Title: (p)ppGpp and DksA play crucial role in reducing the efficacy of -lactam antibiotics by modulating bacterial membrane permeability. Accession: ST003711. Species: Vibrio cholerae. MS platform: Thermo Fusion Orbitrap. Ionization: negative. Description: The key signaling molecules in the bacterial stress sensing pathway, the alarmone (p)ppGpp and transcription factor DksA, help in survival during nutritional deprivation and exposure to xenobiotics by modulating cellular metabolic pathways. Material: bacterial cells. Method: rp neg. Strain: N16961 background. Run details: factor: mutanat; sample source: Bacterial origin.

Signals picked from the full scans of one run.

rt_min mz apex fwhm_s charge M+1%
2.35 218.067 7.9e3 11 - -
2.35 224.909 6.2e3 14 - -
2.35 325.901 5.5e3 11 - -
2.35 181.947 5.1e3 69 - -
2.35 213.873 4.6e3 92 - -
2.35 223.902 4.1e3 25 - -
2.35 211.914 3.7e3 83 - -
2.38 405.901 2.9e4 16 - -
2.38 324.989 1.7e4 11 - -
2.38 316.042 1.5e4 11 - -
2.38 238.025 1.1e4 11 - -
2.38 370.995 7.3e3 11 - -
2.38 392.977 5.6e3 7 - -
2.38 505.955 5.4e3 12 - -
2.38 163.913 4.1e3 14 - -
2.38 310.025 3.7e3 7 - -
2.38 334.880 3.4e3 7 - -
2.41 369.924 2.9e4 16 1 12
2.41 328.040 1.6e4 16 - -
2.41 477.954 9.9e3 16 - -
2.41 331.037 9.4e3 14 - -
2.41 407.898 8.0e3 16 - -
2.41 523.053 7.3e3 9 - -
2.41 303.018 5.5e3 7 - -
2.41 462.934 5.4e3 12 - -
2.41 265.044 4.1e3 7 - -
2.41 391.888 4.0e3 19 - -
2.41 385.999 3.9e3 12 - -
2.41 115.015 2.7e3 9 - -
2.44 341.039 2.5e4 14 - -
2.44 341.030 2.1e4 14 - -
2.44 244.060 2.0e4 14 - -
2.44 110.025 1.9e4 14 - -
2.44 333.032 1.6e4 14 - -
2.44 307.055 1.4e4 14 - -
2.44 540.044 1.2e4 14 - -
2.44 424.137 7.6e3 9 - -
2.44 152.035 7.4e3 14 - -
2.44 445.944 6.7e3 14 - -
2.44 383.123 5.3e3 7 - -
2.44 401.019 4.8e3 11 - -
2.44 91.234 4.5e3 27 - -
2.44 141.056 4.1e3 9 - -
2.44 244.986 3.8e3 55 - -
2.47 377.956 2.8e4 14 1 19
2.47 360.998 2.6e4 14 - -
2.47 200.056 2.2e4 14 - -
2.47 319.078 2.0e4 14 - -
2.47 290.065 1.3e4 12 - -
2.47 333.094 9.2e3 14 - -
2.47 385.990 9.2e3 14 - -
2.47 409.014 7.5e3 11 - -
2.47 140.035 6.7e3 19 - -
2.47 347.027 6.7e3 12 - -
2.47 608.031 6.0e3 9 - -
2.47 124.040 5.5e3 25 - -
2.47 90.773 5.2e3 76 - -
2.47 289.128 4.1e3 9 - -
2.47 451.978 3.8e3 12 - -
2.47 186.934 3.2e3 11 - -
2.47 252.997 2.7e3 14 - -
2.50 275.010 3.3e4 11 - -
2.50 437.967 2.1e4 16 - -
2.50 342.987 1.8e4 14 - -
2.50 301.021 1.6e4 14 - -
2.50 383.991 1.4e4 14 - -
2.50 369.008 1.3e4 14 - -
2.50 473.074 1.0e4 7 - -
2.50 184.916 8.3e3 83 - -
2.50 344.988 8.2e3 14 - -
2.50 427.939 8.1e3 14 - -
2.50 390.993 6.4e3 12 - -
2.50 368.930 5.7e3 11 - -
2.50 371.006 5.5e3 11 - -
2.50 365.932 4.4e3 9 - -
2.53 403.904 3.0e4 16 - -
2.53 455.972 3.0e4 16 1 14
2.53 359.032 2.7e4 14 - -
2.53 404.975 1.7e4 16 - -
2.53 396.027 1.3e4 14 - -
2.53 327.024 1.1e4 12 - -
2.53 472.963 8.8e3 14 - -
2.53 190.018 8.0e3 11 - -
2.53 533.174 7.6e3 11 - -
2.53 410.975 6.7e3 14 - -
2.53 371.921 5.2e3 12 - -
2.53 244.130 4.6e3 9 - -
2.53 545.942 4.5e3 12 - -
2.53 447.025 4.5e3 12 - -
2.53 467.926 3.7e3 11 - -
2.53 174.887 3.4e3 27 - -
2.53 494.945 2.9e3 12 - -
2.56 190.888 4.2e3 42 - -
2.56 324.943 3.5e3 7 - -
2.56 182.919 2.9e3 7 - -
2.56 350.928 2.7e3 18 - -
2.59 88.988 1.1e4 99 - -
2.59 336.061 7.1e3 19 - -
2.59 196.944 4.5e3 25 - -
2.59 165.929 4.3e3 19 - -
2.59 157.863 4.1e3 9 - -
2.59 263.856 4.0e3 23 - -
2.62 197.808 3.8e4 21 - -
2.62 245.895 1.8e4 9 - -
2.62 171.030 8.1e3 19 - -
2.62 167.837 7.1e3 7 - -
2.62 261.028 4.8e3 12 - -
2.62 199.887 4.3e3 16 - -
2.62 283.913 4.2e3 96 - -
2.62 363.893 4.2e3 7 - -
2.62 165.844 3.4e3 12 - -
2.65 146.923 2.7e4 64 - -
2.65 424.818 8.2e3 94 - -
2.65 199.899 7.4e3 97 - -
2.65 91.235 5.8e3 14 - -
2.65 217.850 5.2e3 80 - -
2.65 343.867 4.5e3 80 - -
2.65 511.793 4.1e3 34 - -
2.65 191.932 3.3e3 25 - -
2.65 172.098 3.1e3 14 - -
2.65 228.963 2.8e3 9 - -
2.68 127.040 1.5e4 21 - -
2.68 217.119 1.3e4 11 - -
2.68 129.936 1.1e4 96 - -
2.68 277.877 9.2e3 81 - -
2.68 237.908 5.6e3 94 - -
2.68 146.934 4.6e3 48 - -
2.68 115.003 4.0e3 23 - -
2.68 106.944 3.7e3 18 - -
2.68 161.876 2.8e3 16 - -
2.71 278.018 1.6e4 9 - -
2.71 370.998 1.1e4 9 - -
2.71 406.105 1.0e4 7 - -
2.71 456.991 9.4e3 7 - -
2.71 410.985 8.5e3 9 - -
2.71 130.087 8.0e3 19 - -
2.71 506.973 7.0e3 7 - -
2.71 438.985 6.8e3 7 - -
2.71 344.005 5.5e3 9 - -
2.71 181.938 4.8e3 11 - -
2.71 186.929 4.7e3 85 - -
2.71 229.083 4.5e3 11 - -
2.71 161.894 3.2e3 27 - -
2.71 628.057 3.1e3 21 - -
2.74 321.015 3.4e4 9 - -
2.74 633.127 2.8e4 11 - -
2.74 276.018 2.5e4 9 - -
2.74 342.997 2.1e4 9 - -
2.74 389.003 1.6e4 11 - -
2.74 292.000 9.9e3 7 - -
2.74 324.992 9.3e3 11 - -
2.74 264.981 7.1e3 7 - -
2.74 346.006 4.9e3 7 - -
2.74 338.006 4.8e3 9 - -
2.74 94.925 4.6e3 34 - -
2.74 265.989 3.9e3 7 - -
2.74 255.922 3.4e3 28 - -
2.74 174.002 2.9e3 12 - -
2.74 273.884 2.6e3 19 - -
2.77 228.960 2.1e4 99 - -
2.77 121.944 1.4e4 85 - -
2.77 201.906 9.2e3 83 - -
2.77 155.010 4.0e3 16 - -
2.77 250.921 3.7e3 35 - -
2.77 188.888 3.2e3 19 - -
2.77 235.961 3.1e3 16 - -
2.77 287.906 2.8e3 16 - -
2.77 366.870 2.8e3 16 - -
2.79 136.863 9.7e3 39 - -
2.79 182.897 5.2e3 53 - -
2.79 196.944 5.1e3 18 - -
2.79 183.913 4.9e3 27 - -
2.79 182.955 4.0e3 21 - -
2.79 296.948 2.9e3 16 - -
2.79 323.029 2.5e3 18 - -
2.82 150.983 1.8e4 99 - -
2.82 200.056 1.7e4 16 - -
2.82 180.900 1.3e4 87 - -
2.82 325.066 6.8e3 14 - -
2.82 245.114 6.7e3 9 - -
2.82 114.990 6.1e3 55 - -
2.82 193.035 5.4e3 191 - -
2.82 295.905 5.1e3 71 - -
2.82 347.048 4.4e3 9 - -
2.82 350.858 4.2e3 41 - -
2.82 218.876 3.9e3 21 - -
2.82 199.098 3.8e3 30 - -
2.82 141.056 3.8e3 12 - -
2.85 90.993 1.9e4 18 - -
2.85 174.023 1.8e4 11 - -
2.85 307.856 1.2e4 83 - -
2.85 197.890 1.1e4 81 - -
2.85 231.871 1.1e4 96 - -
2.85 259.001 9.1e3 11 - -
2.85 297.086 8.1e3 11 - -
2.85 234.856 7.4e3 14 - -
2.85 209.935 4.6e3 90 - -
2.85 377.844 4.6e3 25 - -
2.85 136.894 3.9e3 69 - -
2.85 135.030 3.8e3 16 - -
